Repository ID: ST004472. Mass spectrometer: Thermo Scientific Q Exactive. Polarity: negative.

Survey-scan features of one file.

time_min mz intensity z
4.26 99.020 3.8e4 -
4.26 112.004 3.8e4 -
4.26 113.061 3.7e4 -
4.28 128.072 4.1e5 -
4.28 255.171 3.9e5 -
4.28 162.019 3.3e5 -
4.28 271.228 3.3e5 -
4.28 165.019 3.2e5 -
4.28 345.087 2.9e5 -
4.28 149.024 2.7e5 -
4.28 592.363 2.6e5 -
4.28 349.086 2.4e5 -
4.28 233.002 2.0e5 -
4.28 84.020 1.9e5 -
4.28 189.067 1.7e5 -
4.28 185.118 1.5e5 -
4.28 255.054 1.5e5 -
4.28 185.035 1.4e5 -
4.28 155.108 1.4e5 -
4.28 199.134 1.4e5 -
4.28 227.028 1.4e5 -
4.28 213.149 1.3e5 -
4.28 203.046 1.2e5 -
4.28 141.092 1.2e5 -
4.28 167.035 1.1e5 -
4.28 168.030 1.1e5 -
4.28 176.035 1.1e5 -
4.28 163.015 9.3e4 -
4.28 409.092 9.2e4 -
4.28 201.113 7.7e4 -
4.28 192.030 7.4e4 -
4.28 276.978 6.8e4 -
4.28 185.082 6.7e4 -
4.28 96.970 6.7e4 -
4.28 170.082 6.4e4 -
4.28 180.030 6.3e4 -
4.28 178.051 6.3e4 -
4.28 248.034 6.1e4 -
4.28 114.019 6.1e4 -
4.28 71.013 6.0e4 -
4.28 159.102 5.9e4 -
4.28 175.051 5.7e4 -
4.28 167.046 5.4e4 -
4.28 187.097 5.4e4 -
4.28 112.040 5.3e4 -
4.28 313.238 5.1e4 -
4.28 311.223 5.1e4 -
4.28 134.025 4.8e4 -
4.28 142.051 4.6e4 -
4.28 112.015 4.4e4 -
4.28 111.009 4.3e4 -
4.28 138.031 4.1e4 -
4.28 187.134 4.0e4 -
4.28 100.040 4.0e4 -
4.28 185.045 4.0e4 -
4.28 211.134 3.9e4 -
4.31 267.090 4.1e5 1
4.31 279.098 3.8e5 -
4.31 85.029 3.4e5 -
4.31 171.102 3.3e5 -
4.31 154.051 3.3e5 -
4.31 214.072 3.2e5 -
4.31 313.094 2.9e5 -
4.31 98.025 2.8e5 -
4.31 195.088 2.7e5 -
4.31 140.035 2.4e5 -
4.31 196.061 2.2e5 -
4.31 739.511 2.2e5 -
4.31 124.040 2.1e5 -
4.31 170.046 2.1e5 -
4.31 742.539 2.0e5 1
4.31 373.115 1.7e5 -
4.31 150.056 1.7e5 -
4.31 215.015 1.6e5 -
4.31 161.035 1.4e5 -
4.31 714.508 1.3e5 1
4.31 181.073 1.2e5 -
4.31 330.109 1.1e5 -
4.31 122.025 8.9e4 -
4.31 225.007 8.6e4 -
4.31 126.019 8.1e4 -
4.31 127.076 7.9e4 -
4.31 125.035 7.0e4 -
4.31 94.030 6.9e4 -
4.31 200.056 6.0e4 -
4.31 135.031 5.4e4 -
4.31 113.035 5.2e4 -
4.31 217.012 5.0e4 -
4.31 186.067 5.0e4 -
4.31 189.030 3.9e4 -
4.33 87.045 4.1e5 -
4.33 165.078 2.3e5 -
4.33 263.115 1.4e5 -
4.33 134.894 1.1e5 -
4.33 261.034 8.4e4 -
4.33 137.024 5.5e4 -
4.36 116.934 3.3e5 -
4.38 868.606 3.2e5 1
4.38 870.586 2.5e5 1
4.38 892.606 7.3e4 1
4.38 894.585 6.4e4 1
4.40 194.906 1.3e5 -
4.40 197.093 4.3e4 -
4.40 255.089 3.7e4 -
4.43 842.555 2.6e5 1
4.43 864.575 9.8e4 1
4.43 866.554 9.3e4 1
4.43 279.092 5.2e4 -
4.43 236.997 5.0e4 -
4.45 840.575 2.8e5 1
4.45 306.103 3.8e4 -
4.50 844.607 1.2e5 1
4.50 846.586 9.8e4 1
4.50 278.000 9.6e4 -
4.50 168.056 8.9e4 -
4.50 251.097 8.0e4 -
4.50 281.108 4.8e4 -
4.50 229.009 4.0e4 -
4.53 406.430 2.1e5 1
4.53 172.061 7.8e4 -
4.53 295.087 7.2e4 -
4.53 835.323 6.0e4 1
4.55 816.575 2.0e5 1
4.55 405.905 1.9e5 1
4.55 488.170 1.5e5 1
4.55 818.554 1.2e5 1
4.55 166.983 1.1e5 -
4.55 378.130 8.5e4 -
4.55 464.125 7.2e4 -
4.55 378.136 6.7e4 -
4.55 200.056 6.0e4 -
4.55 502.155 5.2e4 -
4.55 818.592 4.8e4 1
4.55 117.055 4.0e4 -
4.55 544.201 3.9e4 -
4.57 366.161 1.9e5 1
4.57 406.426 1.9e5 1
4.57 119.035 5.2e4 -
4.57 119.058 3.7e4 -
4.60 130.931 7.8e4 -
4.60 78.967 4.1e4 -
4.62 219.175 2.7e5 -
4.62 94.951 1.1e5 -
4.62 78.986 9.9e4 -
4.62 222.990 6.7e4 -
4.62 146.082 5.8e4 -
4.62 188.905 5.2e4 -
4.62 118.975 3.8e4 -
4.64 258.921 1.3e5 -
4.64 173.957 9.1e4 -
4.64 300.968 7.6e4 -
4.64 137.027 3.8e4 -
4.67 336.898 7.3e4 -
4.67 194.940 5.5e4 -
4.67 263.052 4.0e4 -
4.72 232.924 5.5e4 -
4.72 221.030 4.7e4 -
4.72 298.913 4.0e4 -
4.74 235.953 3.0e5 -
4.77 99.006 1.4e5 -
4.77 236.953 4.3e4 -
4.79 95.010 9.4e4 -
4.84 276.931 9.9e4 -
4.84 217.081 6.9e4 -
4.87 124.051 1.9e5 -
4.87 158.124 6.4e4 -
4.87 100.985 4.9e4 -
4.87 313.931 4.4e4 -
4.87 156.991 4.3e4 -
4.89 220.179 4.5e4 -
4.94 105.038 1.3e5 -
4.94 94.951 9.7e4 -
4.96 134.973 7.1e4 -
4.96 105.989 5.7e4 -
4.99 109.041 3.4e5 1
4.99 205.062 1.9e5 1
4.99 159.009 7.8e4 -
4.99 212.068 7.1e4 -
5.01 72.009 6.1e4 -
5.01 105.960 4.8e4 -
5.04 209.045 1.9e5 -
5.04 119.035 3.8e4 -
5.06 136.040 1.8e5 -
5.06 86.025 1.5e5 -
5.09 166.051 9.0e4 -
5.09 193.071 5.5e4 -
5.11 146.908 9.7e4 -
5.11 115.003 4.2e4 -
5.14 247.120 1.0e5 -
5.14 176.983 6.6e4 -
5.16 94.951 8.9e4 -
5.16 95.010 8.3e4 -
5.16 157.998 7.1e4 -
5.16 158.125 6.8e4 -
5.16 147.946 4.8e4 -
5.19 242.176 5.7e4 -
5.21 148.906 5.0e4 -
5.24 110.025 1.1e5 -
5.24 147.032 5.6e4 -
5.31 335.125 2.2e5 1
5.31 147.066 8.5e4 -
5.31 305.114 6.5e4 -
5.31 149.043 6.1e4 -
5.31 224.165 5.4e4 -
5.31 398.120 5.0e4 -
5.31 74.032 4.0e4 -
5.33 224.803 5.5e4 -
5.33 80.965 5.1e4 -
5.36 221.104 1.1e5 -
5.36 283.083 9.2e4 1
5.36 346.091 6.9e4 -
5.36 184.061 6.1e4 -
5.36 121.944 5.3e4 -
5.36 74.962 5.1e4 -
5.38 146.966 1.4e5 -
5.38 111.020 6.7e4 -
5.38 286.912 5.8e4 -
5.38 158.126 4.9e4 -
5.41 210.931 3.0e5 -
5.41 119.947 1.7e5 -
5.41 209.934 7.3e4 -
5.43 250.981 2.0e5 -
5.43 327.077 1.4e5 -
5.43 155.027 9.9e4 -
5.43 252.978 7.1e4 -
5.46 371.101 8.3e4 1
5.46 137.986 6.8e4 -
5.46 293.029 3.9e4 -
5.48 169.833 9.3e4 -
5.48 206.082 7.3e4 -
5.48 192.066 3.8e4 -
5.51 312.908 1.3e5 1
5.51 150.886 5.5e4 -
5.51 227.023 4.9e4 -
5.51 136.863 4.5e4 -
5.51 190.037 4.4e4 -
5.53 329.152 3.1e5 1
5.53 223.029 1.7e5 -
5.53 225.026 1.5e5 -
5.53 329.922 8.6e4 -
5.53 331.919 8.3e4 -
5.53 152.884 5.2e4 -
5.53 210.034 4.2e4 -
5.53 221.053 3.9e4 -
5.56 173.004 3.0e5 -
5.56 276.978 2.9e5 -
5.56 136.891 1.8e5 -
5.56 167.836 1.2e5 -
5.56 278.975 1.0e5 -
5.56 275.981 6.6e4 -
5.56 212.031 4.6e4 -
5.56 125.035 4.5e4 -
5.56 337.071 4.4e4 -
5.56 240.054 4.3e4 -
5.56 277.978 4.3e4 -
5.56 265.037 4.0e4 -
5.56 171.832 3.8e4 -
5.58 128.999 3.2e5 -
5.58 130.996 2.2e5 -
5.58 203.034 1.9e5 -
5.58 205.031 5.5e4 -
5.61 332.916 1.7e5 1
5.61 135.895 7.3e4 -
5.61 97.965 5.4e4 -
5.61 96.977 5.3e4 -
5.61 110.899 4.9e4 -
5.63 116.004 1.7e5 -
5.63 144.035 1.4e5 -
5.63 146.032 9.1e4 -
5.63 214.028 3.8e4 -
5.63 220.971 3.8e4 -
5.66 174.964 4.8e4 -
5.68 118.001 1.1e5 -
5.73 169.007 8.1e4 -
5.76 171.004 8.0e4 -
5.78 172.048 5.3e4 -
5.81 224.007 1.2e5 -
5.83 158.871 6.5e4 -
5.83 226.004 5.4e4 -
5.83 200.931 3.8e4 -
5.88 157.998 4.2e4 -
5.91 235.120 4.4e4 -
5.93 301.107 1.2e5 1
5.93 222.010 8.4e4 -
5.93 158.126 4.6e4 -
5.93 225.051 4.3e4 -
6.06 170.051 8.3e4 -
6.11 333.109 5.5e4 -
6.18 236.033 5.3e4 -
6.21 335.125 1.2e5 -
6.23 278.054 5.7e4 -
6.26 223.054 4.2e4 -
6.28 371.101 7.4e4 -
6.55 168.137 1.7e5 -
6.60 173.072 1.0e5 -
6.60 220.147 5.0e4 -
6.65 121.053 7.6e4 -
6.65 343.498 3.8e4 -
6.67 149.998 6.3e4 -
6.67 309.171 4.6e4 -
6.69 168.136 2.3e5 1
6.69 108.045 1.8e5 -
6.69 227.087 1.4e5 -
6.69 207.043 1.2e5 -
6.69 169.064 8.8e4 -
6.69 150.114 7.6e4 -
6.69 345.126 4.0e4 -
6.72 236.105 2.3e5 -
6.72 221.154 1.7e5 1
6.72 203.042 1.1e5 -
6.72 120.045 5.0e4 -
6.74 149.997 7.5e4 -
6.76 106.041 8.1e4 -
6.79 167.997 1.9e5 -
6.79 136.040 7.1e4 -
6.79 123.064 4.5e4 -
6.81 121.032 2.1e5 -
6.81 168.136 1.8e5 -
6.81 213.052 1.2e5 -
6.81 151.062 7.7e4 -
6.81 183.041 5.6e4 -
6.81 150.115 5.4e4 -
6.81 147.012 4.9e4 -
6.81 203.951 3.9e4 -
6.81 731.998 3.9e4 -
6.84 242.078 4.4e4 -
6.86 360.120 5.8e4 -
6.86 766.003 4.0e4 -
6.88 211.036 9.1e4 -
6.88 153.059 4.3e4 -
6.93 182.057 9.4e4 -
6.93 89.035 5.1e4 -
6.93 677.665 4.7e4 -
6.96 92.034 4.2e5 -
6.96 375.114 5.2e4 -
6.96 221.139 4.4e4 -
6.96 228.026 3.7e4 -
6.98 74.024 3.1e5 -
6.98 219.140 1.3e5 -
6.98 323.011 1.1e5 -
7.03 179.035 1.3e5 -
7.03 117.038 8.4e4 -
7.05 89.043 1.6e5 -
7.05 165.056 1.0e5 -
7.05 328.168 7.2e4 -
7.05 189.036 6.9e4 -
7.05 309.088 4.6e4 -
7.07 295.609 1.1e5 -
7.07 135.048 6.0e4 -
7.07 179.094 5.8e4 -
7.07 163.015 4.0e4 -
7.07 130.931 3.8e4 -
7.10 391.070 1.5e5 1
7.10 135.020 1.3e5 -
7.10 296.617 1.2e5 -
7.10 91.030 9.5e4 -
7.10 218.935 8.5e4 -
7.10 223.038 5.5e4 -
7.10 220.929 4.1e4 -
7.10 213.017 3.8e4 -
7.12 885.549 3.0e5 1
7.12 149.024 2.3e5 -
7.12 137.083 1.5e5 -
7.12 327.181 9.7e4 -
7.12 167.035 8.0e4 -
7.12 166.014 4.3e4 -
7.12 325.008 4.2e4 -
7.12 160.868 4.1e4 -
7.15 127.897 3.2e5 -
7.15 241.030 1.3e5 -
7.15 311.104 1.1e5 -
7.15 171.103 7.4e4 -
7.15 243.046 7.1e4 -
7.15 164.035 4.7e4 -
7.15 243.027 4.5e4 -
7.15 108.057 4.2e4 -
7.15 225.099 3.8e4 -
7.17 345.087 3.9e5 -
7.17 252.054 3.0e5 -
7.17 192.067 2.1e5 -
7.17 206.082 1.8e5 -
7.17 172.088 1.2e5 -
7.17 514.284 1.2e5 -
7.17 216.078 1.1e5 -
7.17 215.070 7.3e4 -
7.17 136.862 7.3e4 -
7.17 160.051 5.1e4 -
7.19 134.866 3.2e5 -
7.19 136.863 2.3e5 -
7.19 178.051 1.7e5 -
7.19 224.165 1.7e5 -
7.19 188.035 1.5e5 -
7.19 147.066 1.1e5 -
7.19 271.041 6.7e4 -
7.19 190.015 6.5e4 -
7.19 138.860 4.5e4 -
7.22 783.005 2.0e5 -
7.22 623.996 2.0e5 -
7.22 839.337 1.5e5 -
7.22 568.995 1.2e5 -
